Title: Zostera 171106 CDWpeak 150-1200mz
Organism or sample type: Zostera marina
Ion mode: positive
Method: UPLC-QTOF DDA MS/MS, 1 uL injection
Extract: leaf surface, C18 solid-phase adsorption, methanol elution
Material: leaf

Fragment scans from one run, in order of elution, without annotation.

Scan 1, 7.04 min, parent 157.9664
[156.9858,1]
[156.9969,1]
[157.0125,3]
[157.0623,1]
[157.0791,3]
[157.0892,2]
[157.0970,2]
[157.1097,3]
[158.0015,15]
[158.0594,3]
[158.0955,100]
[158.1539,31]

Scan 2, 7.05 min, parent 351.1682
[163.1331,23]
[187.0135,41]
[199.0594,17]
[199.1006,18]
[211.1331,26]
[212.2432,20]
[213.0170,22]
[224.9029,22]
[225.1119,24]
[231.0373,22]
[235.1320,24]
[237.1389,21]
[252.8823,15]
[254.8747,100]
[267.1394,18]
[268.0831,26]
[269.8884,20]
[272.2096,25]
[272.8747,52]
[272.8880,70]
[295.8944,29]
[309.2130,20]
[311.1290,82]
[311.7916,15]
[313.1649,37]
[314.2032,19]
[319.2275,18]
[329.9846,15]
[333.2149,24]
[336.2075,21]

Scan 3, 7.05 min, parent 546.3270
[156.0895,36]
[187.0195,17]
[193.0851,16]
[228.0458,28]
[236.1515,100]
[236.1638,37]
[249.1221,20]
[256.1669,21]
[276.8952,31]
[286.0096,23]
[320.0350,25]
[323.1521,18]
[330.0302,17]
[337.1497,16]
[340.1578,22]
[341.9442,20]
[343.9781,23]
[355.1343,16]
[376.2471,26]
[383.3416,26]
[422.2448,24]
[424.1499,24]
[424.5111,21]
[429.8821,28]
[431.8922,20]
[440.3524,17]
[445.7115,17]
[460.9966,24]
[464.8322,54]
[531.4030,28]

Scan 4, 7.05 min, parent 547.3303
[162.1139,18]
[204.8584,11]
[219.1347,8]
[236.1474,100]
[236.1564,29]
[236.1734,8]
[285.1315,16]
[295.2938,10]
[309.8110,8]
[313.2846,9]
[325.1466,14]
[349.1563,8]
[356.3667,8]
[363.2806,8]
[383.7352,10]
[385.2699,8]
[393.2830,8]
[404.1433,9]
[423.1099,10]
[423.6858,8]
[424.2130,8]
[430.1993,8]
[443.2837,11]
[452.1043,9]
[453.3108,8]
[455.0628,9]
[505.2647,9]
[508.1322,9]
[517.1339,10]
[530.3848,10]
[530.3971,27]
[536.4089,13]
[538.8110,15]

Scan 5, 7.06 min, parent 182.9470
[151.0316,79]
[151.0676,87]
[155.0960,100]
[165.0472,48]
[166.1092,56]
[166.9538,69]
[167.9829,54]

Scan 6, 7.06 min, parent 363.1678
[151.0895,51]
[156.9897,37]
[166.1713,34]
[203.0541,49]
[220.9968,22]
[224.0560,23]
[235.1363,34]
[239.1261,52]
[243.8473,28]
[254.0346,24]
[263.1146,33]
[263.1262,31]
[265.1833,27]
[265.9580,22]
[283.1383,22]
[283.8608,33]
[284.0957,30]
[285.0919,90]
[285.1109,37]
[290.7018,38]
[302.3527,26]
[305.2534,30]
[307.1769,28]
[317.7708,22]
[318.9456,26]
[321.1234,76]
[321.1989,22]
[323.0837,28]
[331.3390,25]
[336.9304,33]
[349.2761,28]
[363.1638,100]

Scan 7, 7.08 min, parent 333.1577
[151.0405,7]
[153.0534,8]
[211.0980,17]
[212.2483,21]
[223.1325,12]
[241.9343,12]
[249.1736,9]
[252.8389,18]
[252.8681,7]
[253.0876,10]
[256.9552,6]
[261.8810,8]
[273.1464,6]
[274.1916,16]
[277.1922,10]
[278.1105,7]
[278.1849,8]
[292.1667,7]
[292.8463,8]
[293.0273,11]
[293.1144,10]
[295.0654,6]
[295.1529,27]
[296.0025,15]
[314.1406,10]
[317.8421,8]
[333.1575,100]

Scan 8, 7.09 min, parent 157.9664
[151.0441,27]
[155.0869,100]

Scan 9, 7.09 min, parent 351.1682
[170.0044,34]
[170.9964,16]
[174.0028,6]
[175.1278,9]
[175.1450,6]
[184.0208,14]
[198.0352,6]
[226.0639,100]
[227.0723,12]
[229.0658,8]
[231.8632,6]
[252.1337,6]
[252.8783,7]
[254.8552,6]
[254.8663,18]
[254.8791,18]
[259.2082,7]
[268.0811,7]
[268.0949,7]
[269.1039,6]
[269.8658,7]
[270.1032,59]
[271.1053,8]
[272.0607,11]
[272.0972,12]
[272.8774,13]
[289.2509,6]
[295.3391,6]
[295.8966,12]
[308.1368,5]
[309.1133,9]
[309.1724,9]
[311.2220,5]
[312.1219,8]
[313.0964,17]
[313.9160,7]

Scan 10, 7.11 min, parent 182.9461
[150.9813,29]
[151.0717,100]
[151.0863,32]
[154.0221,43]
[164.1478,29]
[169.1341,32]
[174.1893,43]

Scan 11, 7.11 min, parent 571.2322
[184.1097,5]
[185.1175,8]
[187.0182,100]
[188.0203,9]
[201.1079,7]
[201.1333,17]
[205.0052,5]
[229.1509,5]
[250.9597,6]
[251.8888,5]
[272.0057,8]
[294.2116,6]
[303.9741,5]
[311.2685,5]
[327.1971,11]
[328.3338,7]
[335.1190,5]
[367.7246,6]
[385.2746,9]
[407.3798,6]
[412.1872,6]
[425.1114,6]
[429.7219,10]
[451.0595,10]
[453.7296,11]
[459.4365,16]
[470.0450,6]
[476.2705,14]
[483.2159,8]
[487.3183,5]
[499.7351,6]
[531.1981,8]
[531.2264,6]
[531.2588,7]
[553.5028,6]
[559.7496,5]

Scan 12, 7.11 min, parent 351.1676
[168.0569,16]
[169.9973,21]
[170.0079,23]
[171.9899,19]
[175.1325,16]
[198.0524,45]
[211.0050,27]
[224.0711,19]
[226.0607,100]
[232.0502,19]
[236.1100,19]
[244.0703,23]
[252.9036,16]
[254.8691,87]
[254.8798,22]
[268.0861,20]
[269.1048,28]
[269.1231,26]
[270.0974,27]
[270.1105,26]
[271.0860,17]
[272.0724,16]
[272.0882,36]
[272.8781,93]
[272.8932,55]
[273.1026,18]
[295.9026,78]
[309.1895,18]
[311.1293,23]
[313.0957,19]
[313.9029,20]
[318.2743,18]

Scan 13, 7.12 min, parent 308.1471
[184.8777,37]
[184.8867,100]
[225.9118,69]
[229.8547,22]
[270.2827,43]
[271.1666,25]
[275.1018,24]
[280.3087,19]
[281.3026,18]
[291.2079,26]
[292.2978,30]
[292.3128,18]
[293.2063,25]

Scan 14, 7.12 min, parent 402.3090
[282.2775,8]
[282.2977,1]
[283.2638,100]
[283.2890,2]
[284.2678,14]
[285.2635,2]
[363.2123,1]

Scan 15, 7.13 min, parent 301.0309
[170.1091,85]
[174.8761,38]
[199.1052,52]
[207.9913,51]
[209.1934,36]
[217.1252,56]
[217.8578,94]
[217.8704,98]
[217.9962,40]
[220.8365,40]
[223.0128,58]
[237.9516,37]
[240.2321,78]
[255.2046,55]
[257.1364,100]
[260.0754,49]
[260.1265,35]
[273.0946,51]
[274.0954,37]
[282.0518,49]
[284.2945,35]
[285.2299,59]

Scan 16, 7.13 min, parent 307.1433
[184.8839,100]
[225.9083,21]
[225.9179,28]
[226.9093,13]
[275.0977,18]
[275.1106,36]
[276.1126,31]
[280.3002,45]
[291.0966,13]
[292.1115,35]
[292.3028,26]
[307.1462,57]

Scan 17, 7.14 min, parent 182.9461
[151.0755,80]
[153.0854,47]
[159.0749,47]
[162.9868,53]
[165.0528,100]
[166.9612,47]
[166.9902,47]
[167.0220,71]

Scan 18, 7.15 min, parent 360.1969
[359.1711,1]
[359.1857,1]
[359.2080,1]
[359.2408,100]
[359.3541,1]
[360.2441,23]
[360.3286,1]
[360.3456,1]

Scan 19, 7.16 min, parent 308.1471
[156.8897,4]
[181.0905,3]
[184.8863,31]
[185.8797,4]
[185.8885,8]
[220.9790,6]
[225.9126,9]
[229.1087,3]
[229.8547,3]
[247.0786,3]
[247.0971,9]
[247.1076,20]
[247.1191,15]
[248.1210,5]
[265.0833,3]
[269.1613,6]
[270.2852,3]
[274.0903,9]
[275.1074,100]
[276.1009,6]
[276.1122,22]
[279.0970,4]
[292.1067,23]
[292.1178,10]
[293.1168,14]
[308.1510,5]

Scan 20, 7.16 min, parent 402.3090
[282.2789,5]
[283.2634,100]
[284.2669,15]
[285.2684,1]

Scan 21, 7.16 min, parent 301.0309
[156.1137,44]
[159.1154,96]
[161.0307,28]
[163.1063,22]
[185.1293,25]
[199.1527,29]
[209.1393,25]
[214.1336,100]
[218.8937,22]
[218.9355,21]
[221.1546,29]
[230.9078,26]
[231.1398,21]
[256.7133,22]
[258.1870,23]
[258.8932,25]
[259.1373,25]
[259.1686,33]
[261.9436,30]
[262.1427,21]
[262.8641,40]
[269.0039,23]
[282.2753,37]
[283.1971,24]
[283.2080,53]
[284.1214,23]

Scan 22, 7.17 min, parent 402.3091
[282.2814,1]
[283.2635,100]
[284.2670,18]
[285.2695,1]

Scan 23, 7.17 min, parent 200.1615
[158.0010,79]
[158.9604,100]
[159.0257,8]
[159.9555,5]

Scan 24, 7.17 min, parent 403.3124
[283.2630,100]
[284.2664,20]
[285.2701,1]

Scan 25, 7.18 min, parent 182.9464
[154.0943,42]
[159.0824,100]
[165.9158,46]
[165.9880,42]
[168.9857,58]
[181.1015,46]

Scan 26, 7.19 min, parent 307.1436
[161.0979,5]
[184.0758,5]
[184.8839,100]
[185.8891,17]
[189.0972,5]
[223.9812,5]
[225.9139,45]
[225.9631,7]
[226.9094,6]
[227.8644,8]
[227.9128,6]
[245.0654,5]
[247.0681,5]
[247.1050,6]
[247.1147,7]
[247.1245,5]
[267.1539,6]
[268.0534,5]
[268.0762,7]
[268.9075,6]
[269.2154,10]
[273.1010,5]
[273.1877,5]
[279.2332,5]
[287.6947,7]
[292.1124,13]
[293.2097,15]
[307.1390,6]

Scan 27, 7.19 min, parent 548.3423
[151.0836,37]
[171.0245,41]
[203.1818,32]
[210.1206,70]
[236.1498,73]
[237.1500,58]
[241.0617,35]
[283.2579,32]
[296.1319,35]
[296.1677,56]
[297.7823,35]
[326.1204,41]
[349.3763,37]
[358.8835,35]
[360.3052,42]
[363.8142,93]
[371.1932,55]
[381.1378,41]
[425.1957,41]
[428.0575,48]
[434.3158,44]
[444.0684,41]
[449.0750,41]
[455.6862,62]
[461.3518,56]
[467.7499,37]
[471.3413,37]
[477.3606,46]
[486.2073,46]
[492.7988,38]
[503.1911,34]
[505.0727,51]
[508.4214,34]
[532.4458,46]
[544.5312,35]
[544.6746,100]

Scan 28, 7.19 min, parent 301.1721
[156.0917,28]
[159.1175,27]
[171.1103,27]
[173.1319,62]
[185.1404,44]
[187.1458,41]
[189.0946,21]
[199.1525,30]
[207.1457,23]
[213.1305,20]
[217.8993,19]
[227.1434,25]
[231.1394,19]
[233.1470,24]
[239.1822,24]
[241.1603,26]
[241.1894,18]
[245.1036,21]
[246.1096,22]
[255.1769,37]
[256.1979,25]
[260.1788,27]
[264.1942,37]
[265.1930,81]
[273.1880,24]
[283.2068,100]
[301.1733,73]

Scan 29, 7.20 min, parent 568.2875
[163.1086,4]
[184.0712,100]
[185.0948,4]
[187.0170,11]
[191.7700,3]
[199.1478,5]
[211.8567,7]
[241.2012,3]
[249.1957,5]
[293.1749,3]
[330.8475,4]
[333.1643,3]
[334.8477,4]
[346.8141,4]
[354.7496,3]
[362.2361,3]
[385.2643,6]
[385.2819,7]
[386.2847,6]
[388.0226,4]
[423.7336,3]
[439.7875,4]
[444.0972,3]
[456.2345,3]
[477.7871,3]
[483.4183,5]
[491.2586,11]
[491.2743,6]
[491.3008,4]
[493.2474,6]
[504.1992,3]
[529.1399,3]
[550.3453,6]
[553.2986,4]
[557.5160,4]
[559.6405,4]

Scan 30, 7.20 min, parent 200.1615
[155.0604,3]
[157.9964,22]
[158.0044,79]
[158.1514,3]
[158.9613,100]
[159.0000,3]
[159.0104,14]
[159.0296,3]
[159.0652,3]
[159.9597,6]
[159.9678,3]
[160.0478,5]
[174.0382,3]
[184.1124,2]
[186.0025,2]
[200.1654,3]

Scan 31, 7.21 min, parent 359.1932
[305.1583,74]
[317.1292,85]
[324.3321,100]

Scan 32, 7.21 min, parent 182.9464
[159.9726,71]
[162.0363,100]
[162.0919,71]
[164.1581,65]
[165.1710,79]
[167.1026,79]

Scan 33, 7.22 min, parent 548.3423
[151.0751,43]
[165.0694,25]
[165.1691,46]
[171.1208,28]
[173.1360,27]
[195.0454,26]
[198.9828,46]
[199.0383,39]
[223.1585,41]
[248.9406,26]
[253.9136,50]
[268.2744,47]
[291.1163,28]
[310.1198,30]
[323.1040,25]
[327.0916,42]
[327.1902,44]
[336.2271,24]
[342.7779,26]
[352.3214,32]
[362.1883,25]
[375.0161,40]
[384.1332,42]
[396.0666,28]
[411.7217,26]
[421.2088,25]
[424.7036,79]
[428.8295,29]
[449.2263,27]
[454.1486,39]
[460.3248,33]
[461.3288,39]
[467.1754,100]
[505.2257,25]
[530.3901,81]
[536.7131,29]

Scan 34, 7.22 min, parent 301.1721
[177.9504,26]
[199.9988,27]
[208.9289,26]
[209.1640,40]
[212.2327,36]
[216.8663,30]
[218.8822,50]
[237.0818,51]
[240.2355,31]
[249.2548,24]
[260.0768,26]
[261.2045,47]
[264.0789,36]
[264.2094,42]
[265.1959,37]
[266.1453,27]
[284.2948,50]
[301.1747,100]

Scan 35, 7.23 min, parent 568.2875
[184.0774,100]
[185.1226,20]
[214.1425,27]
[223.1387,22]
[235.1578,20]
[237.1134,34]
[238.0711,20]
[265.1064,25]
[267.1731,36]
[279.1228,21]
[308.8831,28]
[327.0996,28]
[333.1583,27]
[355.8200,28]
[372.0608,20]
[386.2992,23]
[390.0811,19]
[392.1106,19]
[392.7851,29]
[394.2426,25]
[428.7267,36]
[448.6677,30]
[453.2646,27]
[454.3444,21]
[463.1025,29]
[471.5183,46]
[481.2682,46]
[494.2883,29]
[504.4603,21]
[508.3756,27]
[510.0975,36]
[524.9078,28]
[530.2040,21]
[533.3207,32]
[553.3983,24]
[560.8448,20]

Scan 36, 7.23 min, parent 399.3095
[283.2632,21]
[284.2675,2]
[296.2946,100]
[297.2980,19]
[298.3016,2]

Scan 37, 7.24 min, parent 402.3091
[283.2628,100]
[284.2666,13]
[285.2701,1]
[297.2974,2]
[298.3032,7]

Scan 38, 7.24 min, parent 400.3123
[283.2626,12]
[284.2669,2]
[296.2946,100]
[297.2977,25]
[298.3032,2]

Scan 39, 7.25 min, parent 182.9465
[151.0704,78]
[165.0556,70]
[165.0811,49]
[165.1199,43]
[173.1130,100]
[180.0838,31]

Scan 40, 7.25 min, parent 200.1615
[149.9731,2]
[151.9758,3]
[158.0027,92]
[158.1535,3]
[158.1645,3]
[158.9592,100]
[158.9698,14]
[158.9837,4]
[159.0037,3]
[159.1599,3]
[159.9608,11]
[160.0559,5]
[160.9767,2]
[160.9849,2]
[162.0687,5]
[163.0187,3]
[163.1449,5]
[180.0534,4]
[180.1014,2]
[200.1609,3]
